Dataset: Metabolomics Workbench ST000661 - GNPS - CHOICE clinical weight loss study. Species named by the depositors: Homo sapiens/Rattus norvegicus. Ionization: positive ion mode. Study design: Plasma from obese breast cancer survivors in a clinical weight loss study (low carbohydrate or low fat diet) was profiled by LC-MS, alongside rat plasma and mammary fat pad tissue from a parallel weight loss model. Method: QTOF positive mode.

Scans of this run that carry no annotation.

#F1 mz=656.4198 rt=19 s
# MZ,Rel. Int.
73.0308,13
87.0455,16
89.0612,61
102.0687,10
124.0810,20
131.0705,9
133.0861,100
146.0939,14
155.0989,13
156.1021,10
168.1074,10
175.0963,9
177.1116,77
199.1257,16
221.1382,36
243.1515,10
265.1652,16
267.1702,28
309.1913,11
353.2186,11
459.2825,9
656.4191,32

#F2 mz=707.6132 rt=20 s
# MZ,Rel. Int.
73.0311,12
87.0461,17
89.0614,54
124.0810,14
133.0860,100
134.0907,9
146.0942,12
155.0994,10
156.1015,12
175.0964,9
177.1124,74
199.1257,15
221.1393,38
265.1645,18
267.1710,50
309.1905,11
353.2183,12
397.2419,10
679.4206,10
704.4415,8
704.6139,8
707.6177,19

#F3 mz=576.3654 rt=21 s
# MZ,Rel. Int.
73.0298,8
87.0456,9
89.0611,30
103.0406,7
117.0935,5
124.0809,5
133.0864,43
155.0988,6
175.0957,7
177.1125,27
199.1246,5
221.1391,15
235.1198,5
265.1689,9
309.1879,5
567.8046,9
571.7480,6
572.1085,11
572.9655,17
573.3648,6
574.1234,6
576.3650,100

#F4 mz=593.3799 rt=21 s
# MZ,Rel. Int.
73.0307,13
87.0464,14
89.0619,57
124.0814,13
133.0860,100
146.0933,14
155.1003,11
175.0957,13
177.1122,70
199.1244,13
221.1380,47
243.1513,14
265.1653,13
267.1739,17
309.1925,15
353.2178,17
573.1207,22
576.2994,29
590.8098,15
590.9495,19
591.3582,17
593.3818,98

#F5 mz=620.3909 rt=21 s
# MZ,Rel. Int.
73.0321,5
87.0456,7
89.0614,21
102.0678,5
124.0817,8
131.0707,5
133.0861,43
134.0896,4
146.0941,4
155.0987,6
177.1122,27
221.1398,16
265.1651,8
570.0527,3
591.3608,3
606.3843,3
616.1328,7
616.9893,9
617.0139,4
618.3157,7
618.4190,5
620.3908,100

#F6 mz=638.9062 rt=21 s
# MZ,Rel. Int.
87.0468,10
89.0614,42
124.0811,10
133.0863,67
155.0999,8
168.1058,8
177.1125,44
199.1250,12
221.1385,24
239.1504,7
265.1660,11
267.1700,12
300.2169,10
353.2206,11
397.2454,12
630.3860,8
631.8021,8
634.6494,25
635.2043,20
635.4006,14
636.8509,9
638.9092,100

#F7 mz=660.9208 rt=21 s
# MZ,Rel. Int.
87.0450,9
89.0612,37
124.0811,7
133.0860,71
155.1004,7
175.0995,10
177.1127,42
199.1260,7
221.1394,20
265.1674,10
267.1689,21
353.2092,6
397.2347,7
441.2652,7
459.2771,6
547.3394,7
652.4156,14
655.0784,14
656.5378,6
656.6613,24
657.7562,6
660.9218,100

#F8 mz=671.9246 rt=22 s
# MZ,Rel. Int.
73.0659,6
87.0453,7
89.0619,30
124.0826,7
133.0863,47
177.1122,34
190.1214,5
221.1393,13
243.1518,6
265.1644,9
267.1707,21
268.1746,5
309.1855,11
353.2144,8
415.2597,5
592.3725,6
635.3972,11
666.0704,14
667.6683,17
668.4046,6
669.2770,9
671.9271,100

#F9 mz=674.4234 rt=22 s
# MZ,Rel. Int.
87.0448,11
89.0617,38
124.0800,13
131.0704,8
133.0873,77
177.1122,51
190.1187,9
199.1256,12
219.1183,11
221.1378,23
243.1520,9
635.3806,13
636.3909,15
653.4277,8
668.4188,12
668.7353,14
670.8275,10
671.2465,11
671.2642,10
671.4203,17
671.5931,11
674.4217,100

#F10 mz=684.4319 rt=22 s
# MZ,Rel. Int.
89.0614,11
124.0818,2
131.0720,2
133.0863,17
155.0978,3
175.0957,2
177.1114,11
199.1239,4
219.1242,2
221.1379,6
243.1519,4
265.1640,3
267.1684,4
309.1904,2
353.2160,3
397.2442,2
649.3146,2
652.4154,2
678.7593,15
679.4316,3
682.2513,2
684.4346,100

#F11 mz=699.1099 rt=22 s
# MZ,Rel. Int.
87.0462,3
89.0618,7
124.0822,2
133.0860,16
155.0985,2
177.1124,11
190.1243,2
199.1272,3
221.1400,6
265.1639,3
267.1692,6
287.1804,2
309.1942,4
415.2525,2
619.3895,2
635.3871,3
687.7641,2
693.1031,2
693.4358,12
694.6868,4
696.8975,3
699.1079,100

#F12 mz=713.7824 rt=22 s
# MZ,Rel. Int.
87.0460,2
89.0610,8
131.0694,2
133.0863,16
155.1013,3
177.1118,11
221.1382,7
243.1532,2
265.1663,3
267.1684,3
282.1875,2
309.1912,2
353.2182,3
441.2724,2
696.4509,2
702.4372,2
708.1096,13
708.1455,3
708.4624,2
710.4551,2
711.5309,2
713.7849,100

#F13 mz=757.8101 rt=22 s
# MZ,Rel. Int.
87.0475,2
89.0615,5
133.0862,13
146.0949,2
175.0945,2
177.1116,8
199.1249,2
221.1400,5
243.1533,2
265.1645,1
267.1686,3
309.1924,2
326.2158,2
397.2431,2
441.2711,1
459.2785,1
573.3445,1
740.4658,1
746.4618,1
752.1374,10
755.4125,2
757.8118,100

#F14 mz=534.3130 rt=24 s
# MZ,Rel. Int.
87.0496,3
89.0638,6
103.0405,4
133.0860,8
163.0951,2
177.1129,3
177.1246,2
191.0916,2
235.1168,3
265.1619,3
288.1411,3
340.1530,2
370.0816,6
452.0691,4
452.1392,7
471.2811,2
474.0320,2
499.2762,3
517.2866,45
525.3240,2
525.8253,5
534.3128,100

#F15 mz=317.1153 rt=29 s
# MZ,Rel. Int.
136.9392,11
147.1115,12
155.0871,12
161.0976,12
175.0060,17
196.9458,18
198.0827,14
215.1435,14
217.1276,14
227.0838,15
235.0797,35
254.1230,39
255.1212,16
256.9698,16
257.0913,16
271.1076,21
275.1488,16
282.1208,36
283.1071,33
299.1657,23
300.1334,25
317.1122,100

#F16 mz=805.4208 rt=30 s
# MZ,Rel. Int.
89.0597,1
133.0852,2
177.1070,1
184.0961,1
265.1668,1
267.1689,1
277.2153,1
345.1440,1
493.1033,1
611.3011,1
701.0714,1
727.1917,2
745.2186,1
745.2532,1
802.6042,2
802.8000,2
805.4177,100

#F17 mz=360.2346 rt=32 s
# MZ,Rel. Int.
133.0675,1
153.1384,1
235.1211,1
236.1072,1
238.1400,1
239.1448,1
245.1174,1
265.1420,1
272.1365,1
282.1683,1
300.1670,1
301.1497,3
314.1940,1
316.1785,1
326.1894,1
328.1743,1
342.1948,11
343.2024,3
344.2039,12
345.2117,3
358.2275,7
360.2350,100

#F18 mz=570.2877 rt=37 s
# MZ,Rel. Int.
116.9689,13
195.0366,100
570.2903,69

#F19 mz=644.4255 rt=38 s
# MZ,Rel. Int.
87.0466,2
89.0610,4
133.0858,5
146.0912,1
177.1133,7
208.1417,1
209.1639,3
221.1382,2
233.1868,4
268.1929,6
269.1971,5
269.2223,13
277.2163,4
303.2297,2
323.7315,1
345.7436,1
376.2630,4
377.2633,2
397.2482,2
601.3699,2
638.7534,11
644.4235,100

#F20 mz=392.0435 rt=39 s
# MZ,Rel. Int.
116.9719,5
209.1247,7
219.1311,4
276.1774,20
302.1715,4
302.1899,7
376.2585,100

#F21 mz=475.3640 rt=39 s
# MZ,Rel. Int.
100.1137,5
126.0558,3
191.1191,4
208.1438,5
209.1293,21
218.1275,11
219.1148,7
274.1928,4
275.1776,23
292.2029,29
293.1872,18
302.1884,38
358.2509,6
376.2607,100
415.2130,12
475.3640,70

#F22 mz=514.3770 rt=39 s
# MZ,Rel. Int.
100.1218,13
139.0860,8
139.1229,100
281.1523,7
514.3793,49

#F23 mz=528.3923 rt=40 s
# MZ,Rel. Int.
153.1019,4
153.1388,100
510.2664,4
528.3904,58

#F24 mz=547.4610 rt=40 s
# MZ,Rel. Int.
85.0999,1
153.1353,1
155.1776,2
172.2072,7
195.0382,1
376.2600,24
427.1707,1
530.3223,1
545.7469,1
547.4571,100

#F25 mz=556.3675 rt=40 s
# MZ,Rel. Int.
57.0760,4
89.0588,3
133.0861,21
155.0973,3
165.0968,10
177.1119,7
181.1390,4
181.1703,47
221.1376,3
221.1445,4
277.2193,12
278.2188,4
299.1862,3
367.7528,5
376.2579,9
398.2398,11
496.1578,13
496.2324,3
513.3194,6
521.3484,5
550.6963,30
556.3710,100

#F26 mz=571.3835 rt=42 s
# MZ,Rel. Int.
116.9685,15
133.0874,3
195.0359,100
195.1856,6
196.0395,31
196.1884,5
317.1812,3
377.2646,4
571.3814,11

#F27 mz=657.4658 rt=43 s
# MZ,Rel. Int.
144.1007,3
182.1170,24
195.0359,12
205.1136,4
267.1713,5
281.2239,3
282.1760,4
282.2071,100
282.2513,8
376.2598,11
450.1140,5
577.1517,3
616.1769,22
639.2369,3
639.3243,7
640.2676,17
640.2822,9

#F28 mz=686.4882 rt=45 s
# MZ,Rel. Int.
209.2018,3
251.2117,89
300.2186,4
311.1935,5
311.2335,100
341.0175,4
668.4146,15
686.4897,29

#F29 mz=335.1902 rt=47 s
# MZ,Rel. Int.
117.0686,6
147.0813,5
166.1421,7
173.1018,6
177.1131,6
194.1679,6
195.0366,4
247.1304,45
256.9654,36
275.1575,5
282.2528,10
289.2188,7
300.2113,10
317.1819,100
317.2127,30
317.2688,16
318.2404,18
335.1916,31

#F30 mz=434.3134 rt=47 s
# MZ,Rel. Int.
59.0638,15
59.0745,4
59.0883,1
119.0973,1
195.0327,1
218.1494,1
237.0840,1
239.2293,1
240.1760,1
240.2132,3
333.1743,8
333.2682,1
351.1752,1
357.1727,1
376.2568,1
376.2707,2
389.1940,2
389.2215,1
393.2025,11
416.2628,2
417.2271,4
434.3139,100
